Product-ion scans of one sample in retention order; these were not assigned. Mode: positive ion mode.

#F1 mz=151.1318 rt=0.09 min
(135.104 999)
(151.131 347)
(134.097 217)
(120.080 147)
(136.110 120)
(132.004 78)
(107.084 44)
(121.091 43)
(105.074 42)
(95.071 40)
(134.960 40)
(110.108 36)
(108.090 32)
(124.019 31)

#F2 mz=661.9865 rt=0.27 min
(659.980 999)
(661.977 246)
(270.901 109)
(278.029 102)
(507.940 102)
(314.970 97)
(430.887 86)
(512.124 84)
(570.715 74)
(501.747 73)
(642.033 73)
(504.814 71)
(527.209 64)
(622.055 64)
(415.174 63)
(618.848 63)
(406.954 61)
(546.864 61)

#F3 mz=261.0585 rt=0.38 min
(261.056 999)
(229.028 317)
(193.002 214)
(180.973 148)
(230.988 123)
(132.971 119)
(154.977 119)
(221.905 117)
(131.003 115)
(196.026 111)
(196.918 109)
(136.076 107)
(165.005 107)
(174.989 107)
(201.037 107)
(216.979 107)
(219.033 105)
(107.966 101)

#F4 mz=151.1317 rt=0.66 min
(135.104 999)
(134.098 386)
(151.131 268)
(120.081 173)
(136.107 114)
(132.006 93)
(105.062 63)
(98.008 59)
(118.967 57)
(123.065 53)
(110.977 51)
(113.963 50)
(107.083 49)
(126.966 49)
(107.068 46)
(106.004 44)
(110.008 43)
(149.122 43)

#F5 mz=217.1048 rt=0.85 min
(217.103 999)
(132.976 112)
(200.073 102)
(192.995 101)
(168.054 97)
(174.999 95)
(148.972 90)
(132.002 86)
(170.103 86)
(196.958 86)
(98.977 79)
(128.981 75)
(113.961 68)
(193.980 64)
(181.121 55)
(112.931 42)
(115.943 42)

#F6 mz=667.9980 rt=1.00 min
(622.026 999)
(288.023 138)
(549.898 138)
(341.892 136)
(540.025 129)
(641.006 129)
(641.508 129)
(351.956 120)
(623.012 120)
(538.011 118)
(276.995 116)
(477.992 100)
(352.965 98)
(311.020 94)
(388.994 91)
(556.906 89)
(543.973 87)
(414.018 85)

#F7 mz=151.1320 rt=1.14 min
(135.105 999)
(134.096 376)
(136.107 149)
(151.130 144)
(111.008 101)
(120.080 101)
(149.062 101)
(103.060 96)
(110.977 96)
(122.021 87)
(106.004 85)
(119.082 82)
(118.066 79)
(122.089 79)
(116.927 76)
(133.091 61)
(132.000 56)
(132.999 56)

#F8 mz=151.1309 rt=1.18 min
(135.105 999)
(134.095 489)
(151.131 315)
(132.005 202)
(120.082 140)
(136.109 122)
(110.970 68)
(148.979 67)
(117.065 65)
(128.988 60)
(130.971 59)
(122.096 57)
(132.080 55)
(106.004 54)
(104.005 49)
(123.065 49)
(119.074 48)
(134.008 48)

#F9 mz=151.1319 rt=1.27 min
(135.104 999)
(134.095 335)
(151.130 290)
(136.107 271)
(120.078 221)
(132.005 103)
(106.066 92)
(133.091 81)
(110.008 72)
(108.076 70)
(123.079 66)
(140.004 64)
(139.981 62)
(107.074 60)
(122.094 58)
(134.906 50)

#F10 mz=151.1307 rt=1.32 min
(135.105 999)
(134.096 810)
(132.003 232)
(151.131 191)
(136.110 147)
(110.012 126)
(112.958 122)
(120.078 120)
(104.906 104)
(98.973 102)
(146.131 102)
(131.071 100)
(104.005 98)
(148.106 92)
(132.997 90)
(108.082 89)
(113.963 81)
(110.977 73)

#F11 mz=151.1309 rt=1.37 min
(135.104 999)
(151.129 250)
(134.097 232)
(136.106 224)
(122.037 113)
(134.940 110)
(120.083 108)
(110.006 98)
(149.122 98)
(123.039 97)
(97.013 85)
(133.006 83)
(118.066 82)
(106.061 80)
(123.096 80)
(125.014 80)
(103.060 79)
(122.096 75)

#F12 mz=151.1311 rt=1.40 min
(135.104 999)
(134.095 375)
(151.131 364)
(132.005 213)
(136.112 169)
(128.015 99)
(110.972 98)
(137.027 88)
(112.990 79)
(134.008 77)
(137.111 73)
(120.082 69)
(122.061 67)
(141.071 58)
(121.085 55)
(110.010 51)

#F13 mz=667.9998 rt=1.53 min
(622.028 999)
(248.018 165)
(623.029 149)
(360.014 131)
(479.352 113)
(544.080 111)
(522.467 109)
(602.017 107)
(640.979 105)
(422.955 102)
(466.420 96)
(664.110 92)
(537.771 84)
(624.032 84)
(464.913 80)
(624.326 80)
(577.151 76)
(323.229 74)

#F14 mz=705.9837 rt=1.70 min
(644.006 999)
(705.986 332)
(645.008 232)
(582.020 113)
(644.133 108)
(270.940 104)
(697.476 97)
(659.002 94)
(540.007 89)
(622.025 82)
(475.998 79)
(657.965 76)
(538.034 74)
(448.261 72)
(477.993 72)
(496.709 72)
(639.977 72)
(602.016 71)

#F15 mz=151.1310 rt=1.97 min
(135.103 999)
(134.097 348)
(151.132 223)
(110.010 132)
(122.092 112)
(136.106 111)
(120.081 109)
(107.078 103)
(111.006 103)
(132.004 100)
(128.986 95)
(134.013 91)

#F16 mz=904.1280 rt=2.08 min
(644.010 999)
(283.105 322)
(645.010 222)
(637.643 171)
(465.518 134)
(622.026 132)
(750.001 132)
(468.042 127)
(267.014 121)
(431.470 121)
(531.054 121)
(282.072 119)
(300.032 115)
(622.880 113)
(285.116 111)
(827.536 107)
(281.111 100)
(820.766 98)

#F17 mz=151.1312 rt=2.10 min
(135.103 999)
(134.095 516)
(136.108 203)
(151.131 154)
(110.008 124)
(107.076 120)
(116.927 109)
(149.059 107)
(132.006 102)
(120.080 98)
(116.974 94)
(137.104 93)
(122.094 71)
(118.062 69)
(141.023 56)
(94.068 45)

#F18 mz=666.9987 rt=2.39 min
(622.024 999)
(540.007 209)
(623.035 192)
(449.969 148)
(421.977 135)
(574.820 131)
(610.976 127)
(304.981 112)
(397.951 112)
(460.559 101)
(557.926 101)
(547.045 97)
(289.867 91)
(505.852 87)
(624.037 85)
(439.981 82)
(372.706 78)
(607.533 78)

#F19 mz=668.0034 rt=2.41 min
(622.025 999)
(623.031 449)
(502.268 155)
(418.916 146)
(539.013 140)
(477.975 135)
(597.465 133)
(579.472 122)
(624.048 122)
(539.999 118)
(541.011 118)
(509.416 111)
(578.222 111)
(363.971 109)
(607.861 109)
(622.189 100)
(556.770 98)
(664.212 96)

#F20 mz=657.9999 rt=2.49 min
(307.935 999)
(347.041 938)
(576.286 768)
(360.097 753)
(325.979 722)
(324.113 615)
(331.018 599)
(473.998 599)
(546.008 599)
(371.961 584)
(432.926 553)
(484.857 538)
(333.895 522)
(641.176 507)
(529.844 492)
(403.957 430)
(421.160 430)
(535.222 415)

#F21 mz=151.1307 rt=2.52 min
(135.102 999)
(134.096 355)
(151.131 157)
(136.106 146)
(120.079 125)
(122.095 81)
(132.003 77)
(91.053 58)
(109.085 57)
(137.111 55)
(118.068 55)
(109.029 49)
(97.009 48)
(121.084 47)
(103.048 46)
(107.070 42)
(108.082 42)
(119.073 41)

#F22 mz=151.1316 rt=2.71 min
(135.103 999)
(134.095 309)
(120.082 126)
(151.130 107)
(132.006 72)
(136.111 67)
(132.948 65)
(90.111 60)
(111.012 58)
(107.078 57)
(118.072 57)
(125.018 56)
(148.113 52)
(137.016 50)
(90.901 36)

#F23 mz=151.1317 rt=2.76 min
(135.104 999)
(151.131 435)
(134.095 421)
(136.107 294)
(120.080 198)
(132.005 91)
(121.084 88)
(126.055 87)
(133.088 83)
(104.005 75)
(106.002 72)
(118.967 70)
(122.056 64)
(122.096 64)
(108.988 59)
(137.116 47)
(135.978 40)
(135.946 32)

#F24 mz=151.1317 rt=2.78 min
(135.105 999)
(134.096 532)
(136.107 154)
(120.081 131)
(151.130 123)
(132.005 118)
(105.035 71)
(122.021 69)
(119.065 67)
(108.073 58)
(106.063 55)
(110.071 51)
(91.049 50)
(128.981 49)
(135.130 46)
(137.151 42)
(139.064 38)

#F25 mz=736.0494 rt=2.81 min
(644.007 999)
(115.036 221)
(645.014 183)
(295.190 128)
(492.468 122)
(377.010 119)
(569.327 119)
(649.868 113)
(623.033 111)
(622.024 97)
(641.498 97)
(494.856 95)
(631.897 79)
(612.945 77)
(621.797 77)
(365.803 75)
(542.007 69)
(539.993 64)

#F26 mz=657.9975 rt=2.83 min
(545.734 999)
(641.001 943)
(508.352 688)
(384.138 677)
(530.939 677)
(504.188 611)
(313.020 599)
(450.987 566)
(561.476 555)
(312.946 544)
(622.164 544)
(606.091 511)
(347.946 488)
(455.979 466)
(602.019 433)
(589.079 422)
(466.975 411)
(441.808 400)

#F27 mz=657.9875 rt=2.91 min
(561.976 999)
(641.050 841)
(419.952 815)
(498.062 789)
(517.171 776)
(640.992 749)
(464.878 736)
(602.029 723)
(329.213 710)
(442.050 697)
(529.377 683)
(390.062 644)
(590.064 644)
(442.883 605)
(416.931 592)
(457.008 592)
(449.977 579)
(287.938 565)

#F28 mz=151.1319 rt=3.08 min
(135.103 999)
(134.095 600)
(136.106 271)
(151.130 192)
(97.078 138)
(133.093 116)
(148.110 109)
(119.067 105)
(132.002 105)
(112.004 100)
(120.081 99)
(132.085 95)
(148.038 92)
(134.994 90)
(110.975 86)
(95.073 78)
(90.978 76)
(122.091 73)

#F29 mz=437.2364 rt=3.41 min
(437.232 999)
(419.108 118)
(172.110 107)
(416.212 105)
(347.067 100)
(415.287 98)
(227.010 97)
(420.233 95)
(311.160 93)
(276.035 92)
(340.947 90)
(127.885 85)
(295.187 85)
(349.202 82)
(372.276 82)
(349.091 78)
(370.887 78)
(339.211 75)

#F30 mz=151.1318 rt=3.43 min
(135.103 999)
(134.096 688)
(151.129 282)
(120.080 278)
(136.107 275)
(113.026 122)
(132.001 119)
(133.088 98)
(137.111 98)
(148.111 89)
(133.960 63)
(135.839 40)

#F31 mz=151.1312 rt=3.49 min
(135.105 999)
(136.106 411)
(151.128 313)
(134.096 307)
(110.975 136)
(111.016 124)
(130.005 112)
(95.071 110)
(103.052 102)
(121.082 96)
(90.977 90)
(132.080 75)
(135.126 57)

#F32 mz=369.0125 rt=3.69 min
(193.000 999)
(325.964 999)
(349.007 984)
(341.235 955)
(330.117 940)
(359.999 911)
(252.923 896)
(186.963 866)
(330.981 866)
(357.997 866)
(301.374 852)
(182.000 837)
(200.980 822)
(339.010 822)
(215.981 808)
(248.990 793)
(339.992 779)
(227.925 764)

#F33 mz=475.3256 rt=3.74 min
(475.324 999)
(289.745 108)
(268.942 102)
(232.910 88)
(267.088 81)
(319.187 79)
(444.472 79)
(134.957 78)
(234.995 76)
(328.910 76)
(413.189 72)
(177.170 69)
(434.016 69)
(283.066 66)
(337.882 66)
(434.194 64)
(130.998 58)
(217.907 58)

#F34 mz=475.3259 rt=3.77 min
(475.323 999)
(452.552 93)
(183.027 79)
(305.071 76)
(453.060 75)
(287.206 74)
(304.026 67)
(278.859 64)
(302.092 63)
(232.042 61)
(301.073 59)
(342.231 56)
(390.845 56)
(174.891 53)
(378.879 53)
(412.877 53)
(469.671 50)
(402.969 49)

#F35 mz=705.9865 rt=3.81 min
(644.008 999)
(705.979 458)
(472.423 158)
(363.948 154)
(602.029 154)
(354.024 146)
(414.849 144)
(494.962 142)
(645.019 142)
(284.813 130)
(637.945 123)
(583.028 120)
(482.184 111)
(622.032 109)
(601.095 102)
(657.904 102)
(452.044 99)
(551.089 99)

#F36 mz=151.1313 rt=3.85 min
(135.104 999)
(134.096 289)
(151.130 184)
(136.106 168)
(120.080 98)
(132.003 60)
(148.106 47)
(108.907 46)
(91.053 43)
(118.063 43)
(106.064 37)
(121.081 35)
(110.973 33)
(106.000 33)
(138.942 33)
(142.151 31)
(112.956 31)

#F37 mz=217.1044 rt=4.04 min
(217.105 999)
(127.027 157)
(174.989 153)
(178.024 134)
(184.884 120)
(215.116 118)
(177.006 109)
(194.003 58)

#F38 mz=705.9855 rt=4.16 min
(644.005 999)
(602.020 253)
(645.013 203)
(622.040 193)
(667.006 150)
(535.954 136)
(586.922 136)
(573.986 134)
(634.441 131)
(647.379 131)
(349.020 129)
(429.917 122)
(703.988 122)
(348.931 120)
(623.034 120)
(291.981 117)
(582.024 117)
(399.967 115)

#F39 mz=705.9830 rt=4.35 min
(644.008 999)
(705.974 586)
(645.013 243)
(497.818 221)
(554.003 175)
(645.103 175)
(130.932 162)
(360.063 162)
(459.855 159)
(553.502 159)
(243.966 154)
(589.954 154)
(563.530 151)
(582.048 151)
(344.972 138)
(689.975 138)
(422.922 132)
(307.907 127)

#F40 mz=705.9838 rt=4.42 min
(644.010 999)
(645.006 271)
(517.199 140)
(342.065 131)
(339.229 125)
(192.942 119)
(601.929 105)
(646.018 105)
(456.030 99)
(373.236 97)
(477.932 97)
(518.004 97)
(507.406 95)
(585.852 95)
(512.714 89)
(413.998 87)
(430.032 87)
(455.971 87)

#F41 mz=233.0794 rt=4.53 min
(233.079 999)
(171.969 86)
(98.999 85)
(112.995 83)
(115.950 81)
(118.911 79)
(152.023 79)
(177.154 79)
(146.958 78)
(97.990 77)
(133.965 77)
(149.127 77)
(101.946 75)
(122.948 75)
(195.046 74)
(195.920 73)
(169.981 71)
(191.075 71)

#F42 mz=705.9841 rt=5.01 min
(644.006 999)
(645.004 263)
(705.979 255)
(440.892 157)
(623.043 144)
(369.417 138)
(494.909 138)
(350.028 125)
(619.972 125)
(615.985 123)
(602.039 117)
(496.083 111)
(177.056 109)
(468.787 109)
(564.437 109)
(646.018 109)
(595.016 102)
(563.534 100)

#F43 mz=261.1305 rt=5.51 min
(261.130 999)
(237.121 126)
(196.115 121)
(138.031 113)
(217.960 109)
(112.990 107)
(158.929 107)
(217.152 100)
(146.921 96)
(156.998 96)
(178.942 96)
(101.952 94)
(234.907 94)
(219.104 89)
(239.902 89)
(243.178 79)
(204.910 66)
(194.935 55)

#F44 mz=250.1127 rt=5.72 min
(250.110 999)
(182.048 621)
(134.046 241)
(165.020 122)
(166.022 89)
(238.044 89)
(130.996 86)
(152.056 86)
(236.995 86)
(135.052 81)
(175.034 81)
(208.027 78)
(184.952 77)
(183.052 74)
(184.040 66)
(141.033 60)
(119.032 58)
(180.949 58)

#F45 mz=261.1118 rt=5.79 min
(261.110 999)
(259.141 184)
(214.084 145)
(230.955 135)
(220.979 117)
(245.028 113)
(192.995 111)
(214.988 111)
(130.997 109)
(158.062 109)
(196.174 107)
(239.043 105)
(154.062 103)
(160.058 103)
(236.000 101)
(249.946 99)
(204.098 97)
(186.101 93)

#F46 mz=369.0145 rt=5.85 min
(349.005 999)
(323.222 689)
(288.980 515)
(329.991 507)
(275.916 500)
(296.029 492)
(324.931 492)
(245.985 484)
(349.954 484)
(338.995 477)
(298.187 469)
(307.946 447)
(162.918 431)
(358.011 431)
(165.945 424)
(234.941 424)
(327.994 424)
(259.096 416)

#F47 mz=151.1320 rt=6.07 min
(135.104 999)
(151.130 289)
(134.095 283)
(136.108 98)
(122.095 53)
(120.078 47)
(104.050 43)
(132.080 40)
(104.008 40)
(149.096 40)
(133.011 38)
(121.027 34)
(123.096 34)
(82.956 33)
(91.053 33)
(103.052 33)
(137.119 33)
(148.108 31)

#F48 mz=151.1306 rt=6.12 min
(135.103 999)
(134.097 302)
(151.129 241)
(120.081 91)
(136.108 87)
(132.003 67)
(98.981 45)
(106.072 39)
(148.108 36)
(107.072 34)
(138.996 32)
(122.048 32)

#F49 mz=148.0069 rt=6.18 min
(135.105 999)
(134.096 374)
(106.004 112)
(120.080 71)
(119.078 51)
(118.064 48)
(112.992 43)
(114.016 43)
(107.000 40)
(124.014 40)
(88.028 38)
(105.949 34)
(107.058 34)
(138.096 33)

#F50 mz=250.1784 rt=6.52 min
(250.176 999)
(192.932 144)
(207.961 137)
(229.039 123)
(207.055 122)
(202.960 120)
(158.924 116)
(200.096 103)
(120.933 101)
(226.956 99)
(248.228 97)
(162.969 95)
(184.922 95)
(180.134 93)
(155.072 91)
(183.041 84)
(240.177 82)
(156.991 70)

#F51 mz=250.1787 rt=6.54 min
(250.177 999)
(196.168 149)
(125.988 135)
(184.976 128)
(100.991 120)
(112.990 115)
(137.051 109)
(188.985 100)
(140.040 98)
(211.061 83)
(153.007 79)
(207.967 77)
(161.932 75)

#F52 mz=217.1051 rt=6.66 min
(217.104 999)
(142.075 135)
(165.097 133)
(140.941 131)
(197.022 131)
(174.987 129)
(186.120 115)
(193.018 115)
(141.092 106)
(128.049 104)
(116.994 98)
(167.070 94)
(159.090 88)
(151.935 84)
(164.995 76)
(215.002 76)
(133.930 70)
(134.992 59)

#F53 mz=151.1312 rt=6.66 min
(135.103 999)
(134.095 368)
(151.130 294)
(136.108 263)
(120.081 104)
(132.002 70)
(105.072 51)
(132.078 47)
(122.094 43)
(105.056 42)
(109.100 40)
(121.084 40)
(148.111 38)
(122.056 37)
(107.068 35)
(119.073 31)

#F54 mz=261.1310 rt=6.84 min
(261.131 999)
(259.169 136)
(152.043 128)
(167.031 124)
(235.988 124)
(236.977 124)
(232.935 120)
(259.285 110)
(259.119 103)
(218.916 97)
(135.082 95)
(132.981 91)
(97.988 81)
(179.966 72)
(257.788 68)
(219.107 58)
(243.181 52)

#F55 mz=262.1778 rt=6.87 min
(262.176 999)
(210.134 583)
(195.083 527)
(164.117 486)
(136.074 389)
(234.956 368)
(260.200 361)
(201.122 333)
(239.040 326)
(200.941 312)
(101.950 291)
(179.963 284)
(160.991 271)
(218.942 257)
(173.086 222)
(233.987 222)
(205.161 194)
(207.915 187)

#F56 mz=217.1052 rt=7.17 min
(217.104 999)
(174.994 218)
(193.020 104)
(195.069 104)
(110.975 98)
(112.988 91)
(192.998 89)
(177.004 76)
(176.959 73)
(101.950 68)

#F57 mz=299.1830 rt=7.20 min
(299.182 999)
(257.249 141)
(123.116 130)
(195.174 118)
(207.049 113)
(129.090 105)
(255.092 100)
(188.914 94)
(277.913 92)
(232.064 91)
(220.935 89)
(140.917 87)
(165.036 85)
(239.243 85)
(179.184 83)
(221.130 81)
(158.924 78)
(151.149 76)

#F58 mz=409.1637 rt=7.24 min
(409.159 999)
(341.234 103)
(210.957 67)
(337.041 57)
(360.003 55)
(99.988 54)
(319.946 53)
(388.104 53)
(316.088 50)
(384.941 50)
(368.294 47)
(145.094 46)
(278.833 46)
(326.928 46)
(160.998 45)
(262.107 45)
(342.242 45)
(302.958 44)

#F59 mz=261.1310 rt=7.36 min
(261.130 999)
(131.003 118)
(234.038 115)
(158.924 111)
(228.070 111)
(218.933 107)
(250.992 83)
(190.921 65)
(171.956 61)
(180.947 59)

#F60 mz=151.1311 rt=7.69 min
(135.104 999)
(134.095 411)
(151.131 343)
(136.107 165)
(120.080 105)
(132.010 68)
(122.095 51)
(135.024 38)
(127.989 34)
(148.116 31)

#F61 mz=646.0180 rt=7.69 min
(644.009 999)
(646.018 137)
(278.956 52)
(421.843 46)
(300.877 45)
(171.042 44)
(514.271 43)
(393.964 42)
(593.464 41)
(601.027 39)
(375.941 38)
(447.419 38)
(451.909 38)
(474.970 38)
(511.832 36)
(602.932 35)
(441.344 34)
(606.989 34)

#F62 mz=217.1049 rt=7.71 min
(217.104 999)
(186.123 101)
(170.815 100)
(149.016 97)
(198.878 93)
(174.992 86)
(117.024 78)
(198.144 77)
(190.960 69)
(215.253 69)
(156.169 61)
(211.205 61)
(142.999 50)
(135.923 48)
(157.867 32)

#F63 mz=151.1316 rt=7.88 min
(135.104 999)
(151.131 244)
(134.096 226)
(136.107 126)
(120.081 93)
(149.120 41)
(118.065 38)
(109.077 31)

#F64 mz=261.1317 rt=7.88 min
(261.131 999)
(202.046 119)
(121.025 117)
(178.091 105)
(220.937 103)
(225.089 101)
(203.017 94)
(149.057 93)
(239.899 89)
(105.074 87)
(152.948 86)
(168.974 82)
(243.172 82)
(219.090 79)
(175.922 73)
(179.959 73)
(222.191 73)
(174.994 72)

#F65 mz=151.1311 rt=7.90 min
(135.104 999)
(151.131 387)
(134.097 326)
(136.106 188)
(120.080 114)
(107.076 67)
(132.003 66)
(121.083 59)
(104.050 34)
(108.080 34)
(134.937 32)
(103.052 31)
(118.965 31)
(149.117 31)

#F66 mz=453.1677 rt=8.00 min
(453.166 999)
(300.036 215)
(280.024 135)
(414.262 114)
(435.321 109)
(178.051 108)
(96.861 104)
(281.188 102)
(318.907 99)
(288.926 94)
(387.814 92)
(282.027 90)
(299.067 90)
(324.880 87)
(420.662 84)
(135.914 82)
(247.022 82)
(323.228 80)

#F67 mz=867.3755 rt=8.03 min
(453.164 999)
(454.175 215)
(437.194 108)
(512.976 108)
(455.174 102)
(821.422 93)
(640.910 89)
(581.357 84)
(687.824 83)
(245.071 81)
(769.751 81)
(249.183 78)
(306.345 77)
(738.438 77)
(465.892 75)
(453.383 74)
(226.947 71)
(622.006 68)

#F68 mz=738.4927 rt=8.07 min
(437.192 999)
(438.194 182)
(439.212 109)
(643.997 88)
(588.896 80)
(90.977 76)
(715.084 76)
(681.045 73)
(468.319 71)
(699.502 70)
(645.028 69)
(348.969 68)
(115.035 66)
(298.871 65)
(413.987 64)
(357.015 63)
(619.973 63)
(520.936 61)

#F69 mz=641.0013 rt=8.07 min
(324.282 999)
(341.218 472)
(338.001 445)
(571.800 397)
(639.359 383)
(135.013 349)
(336.859 349)
(533.833 349)
(401.063 342)
(339.182 335)
(543.060 329)
(555.880 329)
(616.969 322)
(153.054 315)
(338.179 308)
(520.791 308)
(326.173 301)
(443.999 301)

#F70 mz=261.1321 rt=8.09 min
(261.130 999)
(259.281 132)
(259.167 107)
(164.939 99)
(173.141 86)
(219.113 86)
(238.982 79)
(203.145 76)
(248.125 74)
(204.887 65)
(136.072 64)
(193.884 60)
(206.909 55)
(207.101 53)
(217.194 50)
(237.906 47)
(207.141 37)
(245.100 35)

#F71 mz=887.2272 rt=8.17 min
(266.210 999)
(267.211 293)
(644.009 249)
(214.959 146)
(680.132 138)
(778.645 138)
(324.891 132)
(780.829 132)
(767.953 127)
(673.809 119)
(801.654 117)
(645.013 115)
(540.915 113)
(581.041 102)
(606.250 100)
(408.213 98)
(369.352 96)
(623.700 96)

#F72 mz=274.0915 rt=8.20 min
(139.134 999)
(140.141 564)
(274.089 370)
(96.079 326)
(172.116 173)
(185.979 165)
(141.146 153)
(228.106 150)
(210.105 138)
(257.264 134)
(150.123 126)
(218.939 124)
(220.078 122)
(138.126 116)
(140.950 116)
(160.113 114)
(162.124 114)
(150.096 112)

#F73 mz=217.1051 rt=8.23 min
(217.105 999)
(132.003 122)
(132.997 120)
(195.127 118)
(178.080 116)
(128.947 114)
(194.108 109)
(215.256 105)
(199.008 77)
(131.008 73)
(116.927 69)
(195.052 67)
(116.046 56)

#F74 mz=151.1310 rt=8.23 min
(135.104 999)
(134.096 327)
(151.131 301)
(136.107 260)
(120.078 84)
(148.110 49)
(94.080 36)
(135.146 36)
(115.055 35)
(122.098 33)
(128.970 32)
(137.109 30)

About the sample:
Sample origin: Actinomyces sp. XH001
MS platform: maXis
Run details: material: biofilm extract
Dataset: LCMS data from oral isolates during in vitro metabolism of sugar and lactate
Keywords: oral bacteria
